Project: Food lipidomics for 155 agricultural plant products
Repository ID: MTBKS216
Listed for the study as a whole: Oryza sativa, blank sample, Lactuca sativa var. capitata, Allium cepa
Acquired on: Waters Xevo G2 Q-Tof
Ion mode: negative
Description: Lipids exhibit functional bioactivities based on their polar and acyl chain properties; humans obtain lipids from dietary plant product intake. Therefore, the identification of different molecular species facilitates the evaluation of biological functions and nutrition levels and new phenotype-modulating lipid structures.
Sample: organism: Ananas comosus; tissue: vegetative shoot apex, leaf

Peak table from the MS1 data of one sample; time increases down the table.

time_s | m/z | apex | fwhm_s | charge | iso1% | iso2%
168 | 144.925 | 3.0e2 | 10 | - | - | -
169 | 467.297 | 7.4e2 | 5 | - | - | -
169 | 221.840 | 5.6e2 | 4 | - | - | -
169 | 520.388 | 2.6e2 | 5 | - | - | -
170 | 337.059 | 4.5e2 | 4 | - | - | -
171 | 492.319 | 6.4e2 | 5 | - | - | -
171 | 495.379 | 3.2e2 | 4 | - | - | -
171 | 160.051 | 3.1e2 | 5 | - | - | -
171 | 134.893 | 2.1e2 | 7 | - | - | -
171 | 429.323 | 7.8e2 | 5 | - | - | -
171 | 223.902 | 4.8e2 | 2 | - | - | -
171 | 160.843 | 4.0e2 | 4 | - | - | -
171 | 221.902 | 2.7e2 | 4 | - | - | -
171 | 430.332 | 2.6e2 | 5 | - | - | -
171 | 671.473 | 2.3e2 | 4 | - | - | -
171 | 283.260 | 8.2e2 | 5 | - | - | -
171 | 115.003 | 6.0e2 | 7 | - | - | -
172 | 477.332 | 4.2e2 | 6 | - | - | -
172 | 136.054 | 2.9e2 | 4 | - | - | -
172 | 843.511 | 2.7e2 | 2 | - | - | -
172 | 144.886 | 2.2e2 | 6 | - | - | -
172 | 853.536 | 4.2e2 | 4 | - | - | -
172 | 121.038 | 3.5e2 | 6 | - | - | -
172 | 337.054 | 3.1e2 | 2 | - | - | -
172 | 162.839 | 2.2e2 | 9 | - | - | -
173 | 1034.695 | 6.2e2 | 1 | - | - | -
173 | 109.040 | 8.6e2 | 5 | - | - | -
173 | 376.132 | 3.8e2 | 2 | - | - | -
173 | 299.201 | 3.4e2 | 3 | - | - | -
173 | 324.718 | 3.0e2 | 2 | - | - | -
173 | 355.160 | 7.6e2 | 2 | - | - | -
173 | 771.488 | 7.5e2 | 3 | - | - | -
173 | 356.162 | 6.7e2 | 3 | 1 | 25 | -
173 | 374.135 | 3.6e2 | 3 | - | - | -
173 | 142.880 | 2.2e2 | 3 | - | - | -
173 | 503.344 | 2.2e2 | 2 | - | - | -
174 | 221.844 | 5.0e2 | 2 | - | - | -
174 | 761.462 | 3.2e2 | 2 | - | - | -
174 | 199.801 | 8.0e2 | 3 | - | - | -
174 | 384.161 | 4.4e2 | 3 | - | - | -
175 | 256.230 | 6.4e2 | 3 | - | - | -
175 | 101.934 | 4.6e2 | 2 | - | - | -
175 | 257.820 | 4.1e2 | 3 | - | - | -
175 | 111.010 | 4.0e2 | 2 | - | - | -
175 | 115.001 | 3.6e2 | 5 | - | - | -
175 | 1057.678 | 5.9e2 | 2 | - | - | -
175 | 159.979 | 3.1e2 | 2 | - | - | -
175 | 106.043 | 2.9e2 | 2 | - | - | -
175 | 1059.694 | 8.7e2 | 3 | - | - | -
175 | 1512.961 | 2.7e2 | 2 | - | - | -
176 | 1060.713 | 3.4e2 | 2 | - | - | -
176 | 221.905 | 2.9e2 | 3 | - | - | -
176 | 672.469 | 2.4e2 | 2 | - | - | -
176 | 182.836 | 2.2e2 | 2 | - | - | -
176 | 835.453 | 6.1e2 | 2 | - | - | -
176 | 824.489 | 2.3e2 | 3 | - | - | -
176 | 802.501 | 2.1e2 | 3 | - | - | -
176 | 322.717 | 5.2e2 | 3 | - | - | -
176 | 898.462 | 3.1e2 | 4 | - | - | -
177 | 160.844 | 3.2e2 | 2 | - | - | -
177 | 785.499 | 8.6e2 | 3 | - | - | -
177 | 607.416 | 3.4e2 | 3 | - | - | -
177 | 121.042 | 2.7e2 | 3 | - | - | -
177 | 843.476 | 2.5e2 | 3 | - | - | -
177 | 842.486 | 5.2e2 | 2 | - | - | -
177 | 855.416 | 2.6e2 | 2 | - | - | -
178 | 826.492 | 7.0e2 | 1 | - | - | -
178 | 675.460 | 5.9e2 | 2 | - | - | -
178 | 850.511 | 3.7e2 | 2 | - | - | -
178 | 806.514 | 3.5e2 | 3 | - | - | -
178 | 853.509 | 5.8e2 | 3 | 1 | 36 | -
178 | 868.497 | 5.6e2 | 2 | - | - | -
178 | 833.512 | 4.8e2 | 3 | - | - | -
178 | 676.452 | 2.8e2 | 2 | - | - | -
178 | 885.462 | 2.1e2 | 2 | - | - | -
178 | 904.462 | 2.1e2 | 3 | - | - | -
178 | 115.005 | 6.7e2 | 4 | - | - | -
178 | 144.882 | 5.4e2 | 2 | - | - | -
178 | 790.514 | 4.7e2 | 3 | - | - | -
178 | 802.482 | 5.7e2 | 2 | - | - | -
178 | 887.485 | 4.2e2 | 2 | - | - | -
178 | 101.933 | 4.0e2 | 1 | - | - | -
178 | 142.884 | 3.6e2 | 2 | - | - | -
178 | 949.504 | 2.7e2 | 1 | - | - | -
178 | 575.392 | 2.6e2 | 4 | - | - | -
178 | 324.711 | 2.5e2 | 4 | - | - | -
179 | 381.173 | 7.4e2 | 4 | - | - | -
179 | 837.513 | 6.7e2 | 3 | - | - | -
179 | 827.492 | 6.0e2 | 3 | - | - | -
179 | 950.507 | 3.4e2 | 3 | - | - | -
179 | 843.502 | 3.1e2 | 4 | - | - | -
179 | 162.842 | 1.9e2 | 5 | - | - | -
179 | 382.181 | 5.1e2 | 2 | - | - | -
179 | 788.500 | 6.6e2 | 3 | - | - | -
180 | 221.844 | 4.2e2 | 9 | - | - | -
180 | 111.007 | 3.1e2 | 3 | - | - | -
180 | 400.137 | 3.1e2 | 3 | - | - | -
180 | 337.062 | 5.7e2 | 2 | - | - | -
180 | 199.803 | 5.4e2 | 2 | - | - | -
180 | 177.911 | 4.7e2 | 3 | - | - | -
180 | 410.175 | 3.8e2 | 3 | - | - | -
180 | 159.975 | 3.1e2 | 2 | - | - | -
180 | 134.899 | 2.8e2 | 3 | - | - | -
180 | 130.039 | 2.5e2 | 1 | - | - | -
180 | 787.508 | 5.3e2 | 2 | - | - | -
180 | 381.177 | 4.2e2 | 2 | - | - | -
180 | 107.025 | 3.8e2 | 2 | - | - | -
180 | 318.719 | 1.9e2 | 1 | - | - | -
181 | 221.907 | 3.9e2 | 2 | - | - | -
181 | 949.489 | 2.3e2 | 2 | - | - | -
181 | 517.411 | 7.2e2 | 4 | 1 | 35 | -
181 | 802.494 | 3.8e2 | 2 | - | - | -
181 | 695.467 | 3.3e2 | 2 | - | - | -
181 | 225.798 | 2.9e2 | 3 | - | - | -
181 | 99.924 | 2.4e2 | 1 | - | - | -
181 | 606.413 | 4.8e2 | 1 | - | - | -
181 | 739.501 | 3.7e2 | 2 | - | - | -
181 | 669.447 | 3.0e2 | 4 | - | - | -
182 | 219.844 | 7.8e2 | 4 | - | - | -
182 | 785.510 | 6.2e2 | 4 | - | - | -
182 | 322.715 | 5.5e2 | 9 | - | - | -
182 | 786.511 | 5.5e2 | 3 | - | - | -
182 | 337.049 | 3.3e2 | 4 | - | - | -
182 | 121.042 | 3.1e2 | 1 | - | - | -
182 | 673.478 | 1.9e2 | 2 | - | - | -
182 | 320.714 | 5.1e2 | 3 | - | - | -
182 | 101.935 | 2.8e2 | 4 | - | - | -
182 | 116.928 | 2.4e2 | 3 | - | - | -
183 | 101.931 | 3.4e2 | 4 | - | - | -
183 | 199.805 | 6.4e2 | 3 | - | - | -
183 | 219.847 | 6.0e2 | 3 | - | - | -
183 | 671.471 | 4.0e2 | 4 | - | - | -
183 | 162.835 | 2.6e2 | 2 | - | - | -
183 | 200.855 | 2.0e2 | 2 | - | - | -
183 | 1033.686 | 6.5e2 | 3 | 1 | 39 | -
183 | 786.496 | 2.9e2 | 2 | - | - | -
183 | 841.548 | 2.4e2 | 2 | - | - | -
184 | 124.051 | 6.2e2 | 2 | - | - | -
184 | 945.571 | 2.6e2 | 5 | - | - | -
184 | 107.024 | 2.4e2 | 1 | - | - | -
184 | 888.558 | 5.4e2 | 4 | 1 | 44 | -
184 | 1034.677 | 2.2e2 | 2 | - | - | -
184 | 134.893 | 3.9e2 | 2 | - | - | -
184 | 142.887 | 2.2e2 | 3 | - | - | -
185 | 840.539 | 4.2e2 | 2 | - | - | -
185 | 923.512 | 2.4e2 | 2 | - | - | -
185 | 322.710 | 3.7e2 | 3 | - | - | -
185 | 991.578 | 2.8e2 | 2 | - | - | -
185 | 134.033 | 2.0e2 | 2 | - | - | -
185 | 853.531 | 5.0e2 | 2 | - | - | -
185 | 148.054 | 4.2e2 | 1 | - | - | -
185 | 975.599 | 5.2e2 | 1 | 1 | 84 | -
186 | 854.524 | 4.8e2 | 2 | - | - | -
186 | 397.331 | 2.8e2 | 2 | - | - | -
186 | 858.550 | 2.7e2 | 3 | - | - | -
186 | 201.802 | 2.5e2 | 2 | - | - | -
186 | 221.905 | 6.3e2 | 3 | - | - | -
186 | 500.406 | 5.2e2 | 1 | - | - | -
186 | 808.522 | 2.1e2 | 2 | - | - | -
186 | 870.526 | 1.9e2 | 3 | - | - | -
186 | 162.838 | 4.2e2 | 2 | - | - | -
186 | 835.511 | 3.6e2 | 2 | - | - | -
186 | 144.924 | 2.6e2 | 4 | - | - | -
187 | 191.019 | 5.5e2 | 2 | - | - | -
187 | 255.820 | 3.3e2 | 3 | - | - | -
187 | 673.479 | 2.7e2 | 2 | - | - | -
187 | 896.638 | 2.0e2 | 4 | - | - | -
187 | 859.533 | 3.7e2 | 2 | - | - | -
187 | 1059.699 | 2.8e2 | 2 | - | - | -
187 | 134.896 | 2.2e2 | 4 | - | - | -
187 | 111.009 | 2.9e2 | 5 | - | - | -
187 | 849.518 | 2.8e2 | 3 | - | - | -
187 | 671.465 | 4.2e2 | 2 | - | - | -
187 | 159.977 | 3.9e2 | 2 | - | - | -
187 | 669.440 | 3.2e2 | 2 | - | - | -
187 | 121.041 | 3.1e2 | 2 | - | - | -
187 | 817.532 | 2.6e2 | 2 | - | - | -
187 | 157.050 | 2.5e2 | 2 | - | - | -
188 | 816.535 | 2.9e2 | 2 | - | - | -
188 | 116.927 | 2.8e2 | 3 | - | - | -
188 | 219.845 | 7.3e2 | 4 | - | - | -
188 | 788.515 | 4.7e2 | 2 | - | - | -
188 | 499.397 | 6.5e2 | 3 | - | - | -
188 | 99.925 | 6.0e2 | 1 | - | - | -
188 | 124.049 | 2.6e2 | 1 | - | - | -
188 | 191.023 | 5.3e2 | 4 | - | - | -
188 | 836.536 | 4.3e2 | 3 | - | - | -
188 | 142.882 | 4.0e2 | 5 | - | - | -
188 | 160.841 | 3.2e2 | 2 | - | - | -
188 | 967.508 | 2.1e2 | 2 | - | - | -
188 | 695.463 | 2.1e2 | 2 | - | - | -
189 | 130.040 | 2.3e2 | 2 | - | - | -
189 | 870.520 | 3.4e2 | 4 | - | - | -
189 | 671.472 | 2.6e2 | 3 | - | - | -
189 | 101.932 | 2.9e2 | 2 | - | - | -
189 | 134.036 | 2.2e2 | 1 | - | - | -
189 | 119.027 | 2.5e2 | 4 | - | - | -
190 | 827.505 | 7.9e2 | 4 | - | - | -
190 | 829.507 | 4.6e2 | 3 | - | - | -
190 | 611.396 | 4.1e2 | 2 | - | - | -
